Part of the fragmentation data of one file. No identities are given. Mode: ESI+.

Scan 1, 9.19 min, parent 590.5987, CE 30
59.0611 100

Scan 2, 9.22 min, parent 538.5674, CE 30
59.0611 100, 123.1512 8, 218.1653 8, 281.2945 18, 282.2787 71, 282.2978 19, 283.2824 62, 299.3047 8, 300.3077 8, 386.8534 7

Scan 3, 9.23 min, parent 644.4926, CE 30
59.0167 3, 59.0611 100, 130.1589 4, 190.0072 3, 270.9344 3, 283.1224 3, 387.0196 3, 418.8941 3, 586.4457 3, 623.5022 3

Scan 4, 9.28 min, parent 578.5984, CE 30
59.0611 100

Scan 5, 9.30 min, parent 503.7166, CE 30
67.0549 100, 81.0706 86, 95.0861 91, 109.1020 65, 117.0709 47, 214.9225 50, 264.2689 76, 265.2728 91, 390.0626 49, 401.1872 51

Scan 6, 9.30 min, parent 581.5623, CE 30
59.0611 100, 125.9299 5, 131.9549 4, 208.7668 5, 284.1454 5, 300.1659 5, 393.0586 5, 465.2306 5, 488.6712 5, 520.0304 5

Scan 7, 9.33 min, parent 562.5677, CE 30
59.0611 100

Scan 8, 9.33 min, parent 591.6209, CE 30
59.0611 100, 71.0862 4, 88.0763 4, 88.1127 47, 97.1076 2, 266.2838 2, 294.2267 2, 408.1701 2, 504.5128 8, 533.3508 5

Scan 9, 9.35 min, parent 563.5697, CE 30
59.0611 100, 60.0582 2, 60.0644 4, 60.0815 7, 266.2840 3, 504.5135 7

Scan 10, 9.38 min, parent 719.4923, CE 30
59.0611 100, 116.8702 3, 170.9078 3, 359.0426 3, 368.1716 3, 381.6952 4, 482.8171 3, 593.4266 3, 631.0623 3, 632.6179 3

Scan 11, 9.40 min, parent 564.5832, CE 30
59.0611 100

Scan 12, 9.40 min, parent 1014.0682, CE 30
71.0863 2, 256.2638 8, 268.3001 16, 506.5302 63, 508.5456 100
